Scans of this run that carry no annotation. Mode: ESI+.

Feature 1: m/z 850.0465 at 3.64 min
254.9900[5]; 319.9334[7]; 320.9282[4]; 451.9255[5]; 500.9866[4]; 563.9669[4]; 655.9559[5]; 675.9667[9]; 677.9832[5]; 807.8707[8];
807.9996[100]; 808.9889[15]; 810.0087[5]; 850.0514[44]

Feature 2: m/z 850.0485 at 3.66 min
319.9322[7]; 339.9415[9]; 348.9810[6]; 359.9459[7]; 543.9554[9]; 563.9867[7]; 564.9442[5]; 635.9616[5]; 675.9909[11]; 695.9725[9];
807.8585[6]; 807.9998[100]; 809.0058[27]; 850.0537[36]

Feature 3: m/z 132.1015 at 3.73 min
86.0969[24]; 132.1030[100]

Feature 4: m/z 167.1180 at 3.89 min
84.9592[16]; 105.0357[27]; 108.0443[15]; 120.0680[14]; 120.0851[20]; 125.9806[12]; 143.9972[30]; 153.0518[13]; 167.1173[100]

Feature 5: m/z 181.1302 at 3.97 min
120.0697[10]; 159.9681[100]; 163.0902[42]; 163.1232[29]

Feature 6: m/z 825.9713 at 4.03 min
211.9723[15]; 229.9233[16]; 245.8863[12]; 249.9275[13]; 295.0866[12]; 386.0868[14]; 434.9436[17]; 469.9112[19]; 487.9308[16]; 693.9675[13];
695.9320[19]; 759.9837[12]; 823.0372[14]; 825.9659[100]

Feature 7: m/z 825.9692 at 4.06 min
219.1234[14]; 233.1234[14]; 252.9192[19]; 265.2168[13]; 355.9068[17]; 357.9144[28]; 358.8904[14]; 444.2723[18]; 449.9138[16]; 467.8805[14];
581.9304[19]; 644.0275[17]; 765.9006[15]; 825.9652[100]

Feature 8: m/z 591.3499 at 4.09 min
152.0548[1]; 155.0649[1]; 178.0755[1]; 191.0894[2]; 193.1009[2]; 205.1063[3]; 233.1311[14]; 234.1334[2]; 258.7988[1]; 277.9891[1];
278.1174[2]; 278.1877[100]; 279.1938[24]; 280.1854[1]

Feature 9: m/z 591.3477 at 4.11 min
155.0842[4]; 164.9317[4]; 220.1141[3]; 233.1300[16]; 234.1292[7]; 278.0553[3]; 278.1888[100]; 279.1933[30]; 330.9073[5]; 375.0351[3];
378.9302[3]; 394.8821[4]; 524.9746[4]; 558.9992[4]

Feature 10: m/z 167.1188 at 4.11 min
84.9548[61]; 138.0778[84]; 139.0971[100]; 139.1254[74]; 143.9869[16]; 151.0953[76]; 161.9866[99]

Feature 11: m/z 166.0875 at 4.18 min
84.9633[100]; 105.0750[30]; 120.0865[55]; 120.9766[30]; 125.9856[55]; 137.0692[42]; 139.1314[42]; 156.9546[9]; 161.9974[45]

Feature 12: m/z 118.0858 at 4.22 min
118.0521[13]; 118.0866[100]; 118.3709[8]

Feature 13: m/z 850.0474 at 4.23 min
245.9328[5]; 257.9375[6]; 299.9272[5]; 319.9355[8]; 359.9418[6]; 451.9129[9]; 451.9709[5]; 543.9512[6]; 563.9642[9]; 655.9614[8];
675.9695[15]; 808.0005[100]; 809.0035[21]; 850.0541[39]

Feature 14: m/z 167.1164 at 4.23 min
84.9584[37]; 85.0819[7]; 143.9977[16]; 149.0170[19]; 167.1171[100]

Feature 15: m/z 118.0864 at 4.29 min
118.0871[100]

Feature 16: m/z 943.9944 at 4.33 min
219.1028[10]; 242.9881[11]; 278.8314[8]; 293.1424[8]; 366.8852[8]; 523.1810[5]; 584.6274[8]; 644.6942[7]; 752.0839[6]; 760.0111[7];
772.9500[8]; 825.0486[6]; 903.0362[7]; 943.9977[100]

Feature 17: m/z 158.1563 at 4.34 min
103.0969[14]; 158.1548[100]

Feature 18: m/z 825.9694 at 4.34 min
231.8907[15]; 247.9375[16]; 337.8826[14]; 338.8880[13]; 354.1691[14]; 358.8968[16]; 380.8818[16]; 413.1804[14]; 532.1099[19]; 581.9338[23];
632.0121[14]; 821.9804[15]; 823.0386[16]; 825.9699[100]

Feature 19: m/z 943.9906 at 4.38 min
174.0810[19]; 287.0229[19]; 415.0098[15]; 505.7560[12]; 518.1494[12]; 522.0365[16]; 566.2994[14]; 605.9265[17]; 660.9066[23]; 725.0118[11];
732.9424[11]; 735.0244[20]; 749.0454[15]; 943.9847[100]

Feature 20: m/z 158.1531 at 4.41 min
118.9097[11]; 158.1561[100]

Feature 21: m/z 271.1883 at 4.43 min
204.0244[10]; 212.0171[8]; 254.2356[6]; 271.1854[100]

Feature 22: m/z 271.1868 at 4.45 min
211.1426[18]; 212.0996[6]; 212.1526[3]; 258.0253[6]; 271.1869[100]

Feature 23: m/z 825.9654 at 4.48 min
219.1137[13]; 226.8800[14]; 245.8893[15]; 268.9343[12]; 359.9022[11]; 374.8619[12]; 410.7982[12]; 469.9872[12]; 581.9380[14]; 655.9881[12];
684.9460[16]; 691.0090[14]; 822.9864[11]; 825.9667[100]

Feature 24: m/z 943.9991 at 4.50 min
181.0907[57]; 249.1021[100]; 308.7601[88]; 320.9762[100]; 456.8079[72]; 475.1034[60]; 526.6210[78]; 528.1592[79]; 566.9624[67]; 593.7778[65];
613.2611[76]; 732.8692[78]; 873.2076[69]; 903.1075[65]

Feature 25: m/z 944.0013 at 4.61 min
219.1068[23]; 239.0951[26]; 290.9516[19]; 376.9730[14]; 426.6938[13]; 462.9972[24]; 501.2524[20]; 530.3259[13]; 626.1714[17]; 713.9216[13];
751.1653[18]; 850.5222[18]; 900.0627[11]; 943.9965[100]

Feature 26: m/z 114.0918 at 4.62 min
97.0719[18]; 114.0912[100]

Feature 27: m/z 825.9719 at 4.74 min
211.1403[31]; 267.0001[21]; 276.9273[18]; 305.1009[27]; 421.1520[18]; 574.0077[17]; 579.9545[18]; 581.9418[22]; 667.8550[18]; 674.8726[18];
693.9377[24]; 787.9822[13]; 823.0505[18]; 825.9809[100]

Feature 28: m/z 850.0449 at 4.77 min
230.9149[5]; 245.9343[10]; 250.9118[5]; 319.9412[6]; 359.9439[7]; 456.8957[6]; 543.9590[5]; 563.9949[5]; 583.9916[5]; 675.9752[11];
807.9164[15]; 807.9988[100]; 809.0000[16]; 850.0427[27]

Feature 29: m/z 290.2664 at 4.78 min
167.0524[5]; 179.0716[11]; 199.1475[10]; 242.2392[18]; 252.2109[9]; 290.2661[100]

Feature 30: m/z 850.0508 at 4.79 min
231.9938[4]; 359.9440[6]; 369.9576[5]; 409.9474[6]; 431.9484[11]; 563.9638[6]; 675.9683[9]; 676.9728[4]; 695.9904[5]; 717.7316[5];
807.9047[8]; 807.9995[100]; 808.9953[22]; 850.0450[42]

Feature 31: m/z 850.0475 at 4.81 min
175.9900[8]; 227.9382[7]; 349.9774[8]; 391.9443[7]; 449.9584[7]; 451.9623[9]; 471.9800[7]; 543.9572[8]; 563.9635[13]; 655.9789[8];
675.9827[16]; 807.9976[100]; 809.0151[16]; 850.0421[54]

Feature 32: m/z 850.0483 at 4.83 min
228.9131[8]; 245.9383[6]; 318.9276[6]; 389.9568[5]; 452.9447[5]; 471.9558[5]; 655.9769[5]; 675.9435[6]; 675.9797[12]; 676.9838[8];
807.8438[6]; 807.9995[100]; 809.0065[26]; 850.0446[24]

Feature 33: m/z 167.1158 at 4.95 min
84.9607[32]; 120.9739[17]; 121.0788[17]; 123.0803[7]; 124.0878[18]; 126.0762[17]; 143.9377[14]; 143.9784[14]; 143.9998[16]; 161.9912[11];
167.1166[100]

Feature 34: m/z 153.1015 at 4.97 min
91.0543[11]; 123.0968[5]; 153.0988[100]

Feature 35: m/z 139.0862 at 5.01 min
92.0561[6]; 94.0689[4]; 109.0753[16]; 121.0751[26]; 139.0844[100]

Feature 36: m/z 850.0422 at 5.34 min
234.0848[8]; 300.9298[6]; 319.9207[11]; 320.9091[7]; 411.9502[6]; 500.9911[9]; 503.9440[9]; 553.8325[7]; 675.9791[26]; 676.9752[9];
807.9957[100]; 808.9868[20]; 809.0514[8]; 810.0113[9]

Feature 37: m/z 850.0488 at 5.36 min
255.9218[7]; 299.9299[13]; 340.9420[6]; 349.9802[6]; 359.9487[8]; 408.9753[9]; 500.9878[7]; 561.1267[7]; 584.0191[6]; 675.9689[28];
807.8503[11]; 808.0040[100]; 809.0017[20]; 850.0527[41]

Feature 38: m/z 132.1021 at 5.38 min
86.0958[18]; 132.1028[100]

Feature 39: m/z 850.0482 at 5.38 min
243.9338[7]; 245.9415[14]; 248.9178[11]; 287.9499[7]; 299.9376[7]; 320.9250[7]; 635.9695[8]; 675.9564[7]; 675.9950[16]; 807.8853[12];
807.9922[100]; 808.9918[19]; 809.9882[11]; 850.0480[58]

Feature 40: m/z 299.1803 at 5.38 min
185.1554[18]; 238.9219[29]; 248.0819[22]; 254.0399[19]; 257.2488[34]; 258.0368[15]; 299.1797[100]

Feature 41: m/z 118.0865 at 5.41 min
76.0529[25]; 113.6215[100]

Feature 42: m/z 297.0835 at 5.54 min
110.0816[29]; 157.0004[46]; 178.0042[33]; 198.9971[37]; 223.0362[38]; 232.9133[38]; 239.2454[33]; 257.2225[46]; 265.0105[89]; 266.9907[69];
273.9938[30]; 279.2260[100]; 283.0059[38]; 283.0352[25]

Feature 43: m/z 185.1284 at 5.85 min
112.1136[18]; 160.9719[22]; 180.0159[27]; 185.1283[100]

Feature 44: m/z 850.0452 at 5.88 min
228.9097[8]; 243.9398[6]; 245.9346[7]; 276.9698[8]; 359.9358[8]; 451.9514[6]; 543.9304[7]; 583.9807[7]; 675.9912[22]; 807.8834[8];
807.9979[100]; 808.9346[7]; 808.9921[18]; 850.0458[32]

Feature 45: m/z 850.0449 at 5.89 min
391.9360[12]; 431.9506[9]; 441.9003[7]; 449.9581[7]; 499.1140[8]; 523.9562[11]; 543.9625[16]; 563.9695[10]; 675.9287[16]; 675.9666[11];
675.9981[11]; 807.9935[100]; 809.0133[37]; 850.0354[33]

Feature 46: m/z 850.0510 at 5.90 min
167.9446[9]; 263.0062[8]; 299.9149[10]; 304.9230[8]; 317.9438[11]; 359.9467[8]; 431.9557[11]; 452.9270[12]; 482.0045[11]; 563.9495[12];
675.9736[13]; 807.9966[100]; 809.0175[27]; 850.0507[49]

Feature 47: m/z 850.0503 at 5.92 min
299.9236[9]; 319.9278[10]; 340.9345[16]; 410.9888[8]; 412.9693[9]; 431.9446[21]; 563.9562[15]; 584.9882[13]; 656.0027[12]; 675.9843[22];
807.9995[100]; 808.9497[14]; 809.0046[19]; 850.0558[38]

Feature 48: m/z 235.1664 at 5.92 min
128.1092[21]; 230.0029[14]; 235.1655[100]

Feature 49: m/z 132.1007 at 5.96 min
86.0956[55]; 132.1013[100]

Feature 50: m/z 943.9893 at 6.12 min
235.0700[17]; 237.8610[13]; 261.0329[16]; 390.0220[16]; 446.9006[9]; 534.5760[13]; 553.7700[8]; 564.8620[13]; 790.9955[11]; 898.9843[16];
906.0665[9]; 924.1848[10]; 927.1323[10]; 943.9764[100]

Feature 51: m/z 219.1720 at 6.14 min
135.1204[51]; 172.1338[67]; 197.0273[79]; 204.1421[100]; 209.8665[28]

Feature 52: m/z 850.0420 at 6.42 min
245.9256[6]; 256.9661[10]; 299.9181[6]; 319.9478[7]; 360.8646[6]; 563.9641[10]; 585.9752[7]; 655.9860[6]; 675.9568[7]; 675.9920[9];
808.0076[100]; 809.0056[28]; 847.9584[7]; 850.0545[45]

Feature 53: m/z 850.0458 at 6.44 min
226.0782[9]; 227.9294[6]; 248.9179[7]; 278.9159[7]; 319.9226[7]; 359.9200[6]; 543.9581[11]; 563.9582[8]; 572.6201[6]; 655.9457[10];
675.9802[9]; 807.9136[7]; 808.0073[100]; 809.0080[41]

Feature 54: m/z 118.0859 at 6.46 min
117.1038[17]; 118.0856[100]

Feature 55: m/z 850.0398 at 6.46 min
247.9336[23]; 299.9290[26]; 319.9269[13]; 543.9243[10]; 543.9666[20]; 563.9724[16]; 675.9776[37]; 676.9849[12]; 696.9810[10]; 807.9147[17];
808.0043[100]; 808.9073[19]; 809.0011[13]; 850.0480[33]

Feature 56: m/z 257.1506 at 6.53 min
89.0572[24]; 123.1300[5]; 154.9775[18]; 167.9740[22]; 198.8747[13]; 203.1690[19]; 219.1840[20]; 257.1530[100]

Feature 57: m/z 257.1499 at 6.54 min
98.0910[23]; 103.0706[15]; 107.0458[8]; 123.1142[12]; 197.1281[14]; 198.1350[15]; 218.1559[9]; 218.1824[5]; 257.1473[100]

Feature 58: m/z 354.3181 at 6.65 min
111.1157[21]; 176.0578[18]; 227.0956[27]; 253.0290[11]; 259.1684[14]; 331.3041[100]; 332.0886[15]; 333.2930[5]; 354.3210[78]

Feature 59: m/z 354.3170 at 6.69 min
164.9249[20]; 175.1153[8]; 197.1830[4]; 253.2962[20]; 307.0683[22]; 313.3029[11]; 331.1942[11]; 331.3031[100]; 332.3094[13]; 354.3195[25]

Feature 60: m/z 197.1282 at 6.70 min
109.0932[41]; 133.1065[48]; 136.1105[20]; 169.1433[100]; 181.1072[41]

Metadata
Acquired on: maXis
Study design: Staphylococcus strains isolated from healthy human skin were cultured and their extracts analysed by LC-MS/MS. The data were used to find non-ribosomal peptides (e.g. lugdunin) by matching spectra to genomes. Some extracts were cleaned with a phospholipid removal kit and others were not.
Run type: blank
Dataset: Staphylococcus healthy skin isolates
